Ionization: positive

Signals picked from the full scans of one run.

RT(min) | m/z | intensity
15.00 | 614.478 | 9.9e1
15.00 | 506.457 | 8.1e1
15.00 | 533.473 | 4.6e1
15.00 | 604.574 | 4.6e1
15.00 | 449.377 | 4.4e1
15.00 | 461.375 | 3.6e1
15.00 | 486.387 | 3.4e1
15.01 | 465.396 | 5.7e1
15.01 | 487.385 | 4.9e1
15.01 | 498.486 | 3.8e1
15.01 | 703.531 | 3.7e1
15.01 | 541.436 | 3.6e1
15.01 | 568.456 | 3.2e1
15.02 | 468.445 | 8.6e1
15.02 | 495.461 | 5.9e1
15.02 | 481.447 | 5.8e1
15.02 | 616.465 | 5.1e1
15.02 | 473.369 | 4.5e1
15.02 | 553.436 | 3.3e1
15.02 | 511.382 | 3.3e1
15.03 | 564.532 | 5.7e1
15.03 | 514.417 | 4.5e1
15.03 | 540.541 | 4.4e1
15.03 | 674.478 | 3.5e1
15.03 | 529.438 | 1.0e2
15.03 | 478.426 | 8.4e1
15.03 | 578.556 | 5.7e1
15.03 | 608.599 | 4.5e1
15.03 | 563.516 | 4.5e1
15.03 | 646.615 | 3.9e1
15.03 | 747.557 | 3.2e1
15.04 | 186.977 | 8.9e1
15.04 | 534.489 | 6.9e1
15.04 | 509.467 | 5.8e1
15.04 | 527.428 | 5.7e1
15.04 | 456.438 | 5.6e1
15.04 | 463.392 | 5.4e1
15.04 | 145.954 | 5.1e1
15.04 | 557.458 | 4.6e1
15.04 | 151.950 | 3.5e1
15.04 | 336.299 | 3.5e1
15.04 | 156.992 | 3.4e1
15.04 | 660.635 | 3.1e1
15.05 | 423.344 | 7.0e1
15.05 | 490.423 | 6.7e1
15.05 | 477.411 | 5.7e1
15.05 | 618.577 | 4.5e1
15.05 | 501.401 | 4.2e1
15.05 | 515.411 | 4.1e1
15.05 | 394.344 | 3.7e1
15.05 | 591.550 | 3.5e1
15.05 | 575.524 | 3.5e1
15.05 | 510.393 | 3.5e1
15.05 | 110.016 | 3.3e1
15.05 | 630.603 | 3.1e1
15.06 | 466.423 | 1.1e2
15.06 | 452.401 | 1.0e2
15.06 | 659.513 | 5.0e1
15.06 | 435.358 | 4.3e1
15.06 | 429.305 | 4.0e1
15.06 | 644.484 | 3.8e1
15.06 | 433.336 | 3.8e1
15.07 | 223.987 | 7.7e1
15.07 | 149.950 | 7.5e1
15.07 | 470.458 | 6.9e1
15.07 | 467.426 | 6.4e1
15.07 | 464.418 | 4.9e1
15.07 | 149.024 | 4.6e1
15.07 | 588.533 | 4.2e1
15.07 | 716.549 | 3.8e1
15.07 | 555.445 | 3.4e1
15.07 | 619.425 | 3.1e1
15.07 | 471.355 | 3.0e1
15.07 | 103.505 | 3.0e1
15.08 | 556.444 | 7.0e1
15.08 | 453.399 | 5.1e1
15.08 | 503.429 | 4.9e1
15.08 | 606.584 | 4.4e1
15.08 | 499.393 | 4.1e1
15.08 | 526.522 | 4.0e1
15.08 | 567.564 | 3.3e1
15.08 | 533.361 | 3.1e1
15.08 | 146.982 | 3.1e1
15.09 | 490.433 | 6.2e1
15.09 | 620.590 | 5.7e1
15.09 | 549.505 | 5.5e1
15.09 | 436.366 | 5.0e1
15.09 | 439.382 | 4.0e1
15.09 | 620.253 | 1.2e2
15.09 | 529.432 | 9.5e1
15.09 | 419.340 | 6.1e1
15.09 | 451.385 | 5.0e1
15.09 | 488.404 | 4.5e1
15.10 | 562.522 | 6.5e1
15.10 | 543.447 | 5.6e1
15.10 | 615.480 | 5.5e1
15.10 | 598.464 | 5.0e1
15.10 | 450.388 | 4.6e1
15.10 | 514.430 | 4.2e1
15.10 | 599.487 | 4.0e1
15.10 | 474.381 | 3.8e1
15.10 | 241.881 | 3.4e1
15.10 | 429.313 | 3.2e1
15.11 | 542.425 | 7.2e1
15.11 | 286.900 | 4.4e1
15.11 | 459.344 | 4.2e1
15.11 | 494.804 | 4.1e1
15.11 | 607.583 | 3.5e1
15.12 | 466.428 | 9.4e1
15.12 | 485.382 | 5.5e1
15.12 | 491.430 | 5.4e1
15.12 | 638.632 | 4.8e1
15.12 | 456.449 | 4.2e1
15.12 | 501.398 | 4.2e1
15.12 | 434.361 | 3.6e1
15.12 | 663.457 | 3.3e1
15.12 | 415.291 | 3.3e1
15.12 | 313.233 | 3.2e1
15.12 | 717.541 | 3.0e1
15.13 | 478.433 | 7.5e1
15.13 | 586.481 | 7.0e1
15.13 | 618.575 | 6.4e1
15.13 | 479.426 | 6.1e1
15.13 | 408.357 | 5.9e1
15.13 | 610.608 | 5.1e1
15.13 | 110.017 | 3.4e1
15.13 | 619.598 | 3.3e1
15.14 | 510.493 | 7.8e1
15.14 | 366.315 | 6.1e1
15.14 | 804.601 | 4.5e1
15.14 | 577.535 | 4.3e1
15.14 | 437.376 | 4.2e1
15.14 | 790.568 | 4.0e1
15.14 | 649.623 | 3.4e1
15.14 | 336.299 | 3.3e1
15.14 | 702.536 | 7.9e1
15.14 | 245.878 | 5.9e1
15.14 | 585.481 | 4.1e1
15.14 | 568.566 | 3.9e1
15.15 | 508.478 | 1.1e2
15.15 | 548.505 | 1.1e2
15.15 | 530.456 | 9.1e1
15.15 | 517.432 | 6.8e1
15.15 | 566.557 | 6.1e1
15.15 | 545.458 | 5.5e1
15.15 | 636.630 | 5.0e1
15.15 | 486.389 | 4.4e1
15.15 | 662.644 | 3.8e1
15.15 | 174.955 | 3.5e1
15.15 | 338.331 | 3.4e1
15.16 | 556.435 | 7.8e1
15.16 | 538.521 | 6.4e1
15.16 | 616.461 | 6.3e1
15.16 | 700.541 | 3.2e1
15.16 | 458.353 | 3.1e1
15.17 | 452.397 | 1.0e2
15.17 | 450.394 | 5.3e1
15.17 | 659.498 | 4.4e1
15.17 | 703.529 | 3.8e1
15.17 | 313.239 | 3.6e1
15.17 | 641.494 | 3.4e1
15.17 | 442.429 | 3.2e1
15.17 | 377.311 | 3.1e1
15.17 | 270.278 | 2.9e1
15.18 | 466.420 | 1.0e2
15.18 | 541.443 | 4.9e1
15.18 | 425.367 | 4.2e1
15.18 | 554.562 | 4.0e1
15.18 | 117.961 | 3.2e1
15.19 | 112.517 | 1.1e2
15.19 | 478.428 | 9.2e1
15.19 | 542.431 | 8.8e1
15.19 | 507.458 | 8.0e1
15.19 | 533.470 | 7.9e1
15.19 | 463.384 | 6.4e1
15.19 | 549.498 | 6.3e1
15.19 | 493.450 | 6.1e1
15.19 | 146.982 | 5.9e1
15.19 | 469.431 | 5.9e1
15.19 | 461.369 | 5.3e1
15.19 | 101.009 | 4.9e1
15.19 | 448.370 | 4.6e1
15.19 | 676.645 | 3.8e1
15.19 | 623.620 | 3.4e1
15.19 | 644.477 | 3.2e1
15.19 | 100.958 | 3.1e1
15.20 | 528.410 | 1.3e2
15.20 | 243.881 | 1.3e2
15.20 | 492.444 | 1.1e2
15.20 | 284.907 | 1.0e2
15.20 | 510.485 | 9.7e1
15.20 | 100.011 | 9.3e1
15.20 | 115.964 | 7.8e1
15.20 | 562.513 | 7.7e1
15.20 | 335.272 | 7.0e1
15.20 | 111.278 | 5.1e1
15.20 | 395.337 | 3.5e1
15.20 | 393.307 | 3.2e1
15.20 | 354.280 | 3.0e1
15.20 | 440.354 | 1.1e2
